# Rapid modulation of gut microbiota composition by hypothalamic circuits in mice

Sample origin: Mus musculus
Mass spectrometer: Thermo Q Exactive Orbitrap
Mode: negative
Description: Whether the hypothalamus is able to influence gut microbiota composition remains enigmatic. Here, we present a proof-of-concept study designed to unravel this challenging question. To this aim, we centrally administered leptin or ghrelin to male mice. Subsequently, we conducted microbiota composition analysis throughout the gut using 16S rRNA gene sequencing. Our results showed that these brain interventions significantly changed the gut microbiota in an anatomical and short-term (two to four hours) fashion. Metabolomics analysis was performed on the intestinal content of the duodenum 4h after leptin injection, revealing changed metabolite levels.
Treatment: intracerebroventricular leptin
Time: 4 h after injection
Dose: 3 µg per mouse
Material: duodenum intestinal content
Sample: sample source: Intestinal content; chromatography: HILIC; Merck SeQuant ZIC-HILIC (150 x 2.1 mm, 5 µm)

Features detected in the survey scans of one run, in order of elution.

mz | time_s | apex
183.849 | 1076 | 3.9e4
199.888 | 1076 | 3.7e4
450.286 | 1076 | 3.5e4
167.047 | 1076 | 3.4e4
281.248 | 1076 | 3.1e4
229.156 | 1079 | 6.2e4
451.270 | 1079 | 3.3e4
173.083 | 1079 | 2.9e4
220.963 | 1079 | 2.9e4
163.041 | 1079 | 2.4e4
182.998 | 1083 | 1.0e5
228.983 | 1083 | 7.4e4
164.958 | 1083 | 5.2e4
185.013 | 1083 | 4.7e4
73.030 | 1083 | 3.7e4
274.152 | 1086 | 3.9e5
68.996 | 1086 | 3.1e5
342.140 | 1086 | 6.8e4
273.157 | 1086 | 5.8e4
82.947 | 1086 | 4.8e4
94.973 | 1086 | 4.2e4
218.104 | 1086 | 4.1e4
160.063 | 1086 | 3.5e4
303.167 | 1089 | 7.6e4
230.126 | 1089 | 6.4e4
313.099 | 1089 | 5.7e4
217.992 | 1089 | 3.8e4
229.006 | 1092 | 6.5e4
144.047 | 1092 | 3.8e4
216.136 | 1096 | 2.7e5
265.951 | 1096 | 4.4e4
157.972 | 1096 | 2.9e4
90.981 | 1099 | 4.7e5
540.216 | 1099 | 6.3e4
116.909 | 1099 | 3.8e4
224.042 | 1099 | 3.4e4
210.868 | 1099 | 3.2e4
153.032 | 1099 | 3.1e4
157.977 | 1102 | 1.5e5
137.026 | 1102 | 6.9e4
194.104 | 1102 | 6.2e4
275.906 | 1102 | 4.9e4
246.146 | 1105 | 7.7e5
570.229 | 1105 | 1.3e5
331.124 | 1105 | 1.1e5
229.006 | 1105 | 7.2e4
309.142 | 1108 | 1.6e5
84.991 | 1108 | 4.5e4
143.036 | 1108 | 4.4e4
91.029 | 1112 | 3.2e5
202.120 | 1112 | 1.6e5
236.005 | 1112 | 4.0e4
155.875 | 1112 | 3.6e4
228.999 | 1115 | 1.8e5
260.136 | 1115 | 1.6e5
146.925 | 1115 | 4.7e4
91.028 | 1118 | 4.3e5
243.062 | 1118 | 3.3e4
68.996 | 1121 | 3.0e5
92.011 | 1121 | 9.9e4
136.036 | 1121 | 6.8e4
159.067 | 1121 | 3.8e4
176.040 | 1121 | 3.6e4
187.099 | 1124 | 5.7e4
159.966 | 1124 | 3.3e4
213.125 | 1124 | 3.2e4
91.015 | 1128 | 1.5e5
627.251 | 1128 | 9.1e4
137.047 | 1128 | 4.8e4
94.012 | 1131 | 7.7e4
210.932 | 1131 | 3.4e4
269.088 | 1134 | 3.5e4
161.047 | 1137 | 1.9e5
232.131 | 1137 | 1.8e5
162.984 | 1137 | 5.3e4
188.934 | 1137 | 4.8e4
136.911 | 1137 | 3.9e4
143.036 | 1137 | 3.5e4
173.058 | 1137 | 3.4e4
154.059 | 1140 | 3.8e4
90.981 | 1143 | 4.0e5
146.029 | 1143 | 5.2e4
84.944 | 1143 | 3.8e4
88.041 | 1147 | 5.5e4
84.991 | 1147 | 4.2e4
248.961 | 1150 | 8.9e4
91.991 | 1150 | 6.9e4
265.951 | 1150 | 5.6e4
289.902 | 1150 | 5.4e4
88.005 | 1150 | 3.9e4
82.947 | 1150 | 3.6e4
172.942 | 1150 | 3.5e4
114.057 | 1150 | 3.4e4
127.053 | 1150 | 3.3e4
292.987 | 1150 | 3.2e4
146.973 | 1153 | 5.7e4
229.006 | 1153 | 5.1e4
91.097 | 1153 | 4.6e4
209.920 | 1153 | 4.1e4
346.056 | 1153 | 4.0e4
304.236 | 1153 | 3.2e4
90.981 | 1156 | 4.4e5
170.834 | 1156 | 3.6e5
168.837 | 1156 | 2.2e5
197.853 | 1156 | 1.6e5
172.831 | 1156 | 1.4e5
195.856 | 1156 | 1.2e5
199.851 | 1156 | 8.4e4
174.830 | 1156 | 7.6e4
94.973 | 1156 | 6.4e4
172.099 | 1156 | 3.9e4
68.996 | 1160 | 2.8e5
91.015 | 1160 | 1.2e5
144.047 | 1160 | 5.0e4
91.028 | 1163 | 4.2e5
113.026 | 1163 | 6.3e4
401.291 | 1163 | 4.6e4
160.041 | 1163 | 3.1e4
333.938 | 1163 | 2.6e4
326.904 | 1166 | 6.1e4
145.951 | 1166 | 5.5e4
173.966 | 1166 | 5.1e4
216.885 | 1166 | 4.0e4
187.935 | 1166 | 2.8e4
170.945 | 1169 | 5.0e4
186.898 | 1173 | 1.8e5
225.000 | 1173 | 7.4e4
92.929 | 1173 | 6.2e4
96.010 | 1173 | 5.6e4
246.988 | 1173 | 5.2e4
137.047 | 1173 | 5.1e4
118.905 | 1173 | 4.6e4
91.017 | 1176 | 1.1e5
168.888 | 1176 | 1.1e5
204.925 | 1176 | 8.0e4
209.950 | 1176 | 6.6e4
84.991 | 1176 | 3.5e4
155.047 | 1176 | 3.0e4
91.028 | 1179 | 4.3e5
68.996 | 1179 | 3.1e5
115.041 | 1179 | 6.7e4
188.896 | 1179 | 6.4e4
235.927 | 1179 | 5.6e4
190.019 | 1179 | 4.6e4
316.921 | 1179 | 4.3e4
240.902 | 1179 | 3.8e4
169.063 | 1179 | 3.4e4
282.941 | 1179 | 3.3e4
153.032 | 1179 | 3.0e4
216.877 | 1182 | 9.4e5
241.899 | 1182 | 5.2e5
157.013 | 1182 | 3.1e5
243.899 | 1182 | 2.3e5
212.885 | 1182 | 2.0e5
231.944 | 1182 | 1.5e5
122.896 | 1182 | 1.2e5
182.981 | 1182 | 7.7e4
135.922 | 1182 | 3.5e4
191.930 | 1182 | 2.9e4
343.894 | 1182 | 2.4e4
257.819 | 1186 | 3.6e5
255.822 | 1186 | 3.6e5
197.809 | 1186 | 2.7e5
195.812 | 1186 | 2.3e5
259.816 | 1186 | 1.3e5
143.866 | 1186 | 1.3e5
199.806 | 1186 | 1.2e5
124.985 | 1186 | 8.9e4
185.094 | 1186 | 6.5e4
165.838 | 1186 | 5.1e4
315.833 | 1186 | 4.5e4
159.068 | 1186 | 3.4e4
272.912 | 1186 | 3.2e4
215.881 | 1192 | 1.0e5
295.228 | 1192 | 4.2e4
136.911 | 1192 | 3.9e4
82.947 | 1192 | 3.1e4
245.895 | 1195 | 9.3e4
164.958 | 1195 | 4.4e4
185.058 | 1195 | 3.7e4
216.885 | 1195 | 2.8e4
239.904 | 1198 | 4.1e4
195.907 | 1198 | 2.4e4
181.948 | 1202 | 6.3e4
271.228 | 1202 | 2.6e4
187.873 | 1205 | 4.7e4
82.947 | 1205 | 4.7e4
69.009 | 1205 | 4.1e4
170.885 | 1205 | 2.5e4
91.027 | 1208 | 4.1e5
107.995 | 1208 | 6.6e4
144.993 | 1208 | 6.5e4
126.021 | 1208 | 4.5e4
178.978 | 1208 | 4.1e4
155.047 | 1208 | 3.3e4
177.906 | 1208 | 2.7e4
90.981 | 1211 | 4.0e5
88.005 | 1211 | 3.6e4
176.040 | 1211 | 2.4e4
157.885 | 1214 | 5.3e4
